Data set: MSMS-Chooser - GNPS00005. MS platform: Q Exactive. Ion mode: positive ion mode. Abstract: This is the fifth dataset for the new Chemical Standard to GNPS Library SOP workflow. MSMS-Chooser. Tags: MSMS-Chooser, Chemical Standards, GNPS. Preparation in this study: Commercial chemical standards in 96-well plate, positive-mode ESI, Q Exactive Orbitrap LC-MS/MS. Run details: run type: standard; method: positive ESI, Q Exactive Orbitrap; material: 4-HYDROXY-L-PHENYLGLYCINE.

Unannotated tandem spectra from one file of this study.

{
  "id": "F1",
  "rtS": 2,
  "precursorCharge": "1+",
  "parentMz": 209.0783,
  "peakList": [[57.0707,3],[83.0863,3],[84.9603,2],[113.9992,3],[121.0627,2],[135.0804,3],[153.0911,4],[167.1071,3],[171.8494,2],[193.1224,3],[209.0788,100]]
}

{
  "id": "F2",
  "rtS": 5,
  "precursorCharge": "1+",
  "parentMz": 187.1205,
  "peakList": [[56.9656,15],[65.9781,5],[70.0279,6],[70.0659,6],[84.9604,55],[102.9708,6],[103.0060,6],[141.1401,5],[154.9761,5],[156.9905,7],[172.9906,6],[173.0122,6],[175.0016,100],[176.0940,6],[176.9809,26],[181.0612,6],[181.0708,6],[187.1210,50]]
}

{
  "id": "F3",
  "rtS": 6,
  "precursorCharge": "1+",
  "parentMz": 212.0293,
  "peakList": [[64.9659,5],[84.9604,37],[98.0430,5],[110.0960,5],[123.0419,9],[125.0713,5],[212.0297,100]]
}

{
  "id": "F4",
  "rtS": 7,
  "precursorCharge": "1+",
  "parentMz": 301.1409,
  "peakList": [[70.0659,8],[107.8917,6],[111.8413,6],[149.1331,7],[158.9248,6],[164.9204,8],[234.1761,7],[240.2323,22],[245.0797,7],[301.1413,100]]
}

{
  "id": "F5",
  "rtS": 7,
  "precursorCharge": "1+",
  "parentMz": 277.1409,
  "peakList": [[76.1016,4],[131.8800,4],[140.8498,4],[213.1120,4],[262.9290,11],[277.1415,100]]
}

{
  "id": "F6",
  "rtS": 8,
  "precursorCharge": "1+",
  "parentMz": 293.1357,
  "peakList": [[63.9038,3],[65.9870,4],[87.9670,4],[92.9298,4],[125.8661,4],[202.1087,6],[235.0949,9],[237.1285,4],[253.8609,5],[293.1360,100]]
}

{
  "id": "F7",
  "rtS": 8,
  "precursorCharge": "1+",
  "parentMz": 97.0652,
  "peakList": [[55.0551,4],[55.9353,18],[55.9462,5],[56.9431,49],[56.9656,3],[67.0550,3],[69.0342,2],[69.0707,9],[72.9379,100],[79.0550,10],[90.9483,17],[97.0654,77]]
}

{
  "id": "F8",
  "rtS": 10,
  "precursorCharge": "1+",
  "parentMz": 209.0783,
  "peakList": [[50.9166,2],[56.9657,3],[57.0708,2],[104.8918,2],[121.0628,3],[135.1411,2],[149.0601,3],[149.0961,4],[149.1324,3],[209.0787,100]]
}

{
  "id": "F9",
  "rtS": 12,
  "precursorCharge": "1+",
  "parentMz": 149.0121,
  "peakList": [[56.9656,3],[65.0393,2],[84.9604,100],[93.0705,3],[102.9709,13],[105.9635,5],[107.0860,3],[111.0446,3],[120.9812,4],[121.0288,22],[121.1016,3],[136.9579,2]]
}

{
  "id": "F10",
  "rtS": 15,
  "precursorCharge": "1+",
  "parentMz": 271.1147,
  "peakList": [[57.0708,19],[70.0660,16],[84.9604,31],[95.0472,17],[101.8485,20],[110.0300,20],[123.0421,49],[125.0211,22],[137.0575,30],[150.0312,18],[178.9352,19],[186.2219,18],[197.0787,41],[249.2276,20],[260.9333,31],[271.1157,100]]
}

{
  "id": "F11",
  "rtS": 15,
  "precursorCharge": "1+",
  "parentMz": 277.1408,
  "peakList": [[53.8988,3],[57.0708,4],[60.9056,3],[64.0479,3],[105.0473,3],[140.8343,3],[197.9569,3],[204.2369,4],[221.1167,4],[262.9300,8],[277.1414,100]]
}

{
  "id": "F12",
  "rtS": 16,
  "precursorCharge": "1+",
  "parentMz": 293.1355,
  "peakList": [[85.8813,3],[90.9774,5],[92.8771,4],[123.0807,4],[139.9437,4],[151.1420,4],[152.9733,4],[174.2131,4],[233.1158,6],[235.0937,7],[293.1364,100]]
}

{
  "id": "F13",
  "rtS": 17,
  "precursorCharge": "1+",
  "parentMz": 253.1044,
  "peakList": [[55.9055,7],[78.9479,7],[84.9604,14],[91.9416,7],[91.9795,8],[95.8877,7],[98.9760,7],[104.1077,8],[121.9907,8],[123.0420,18],[173.1174,8],[179.0683,9],[195.1001,23],[224.9385,8],[225.0440,12],[238.9372,9],[253.1051,100]]
}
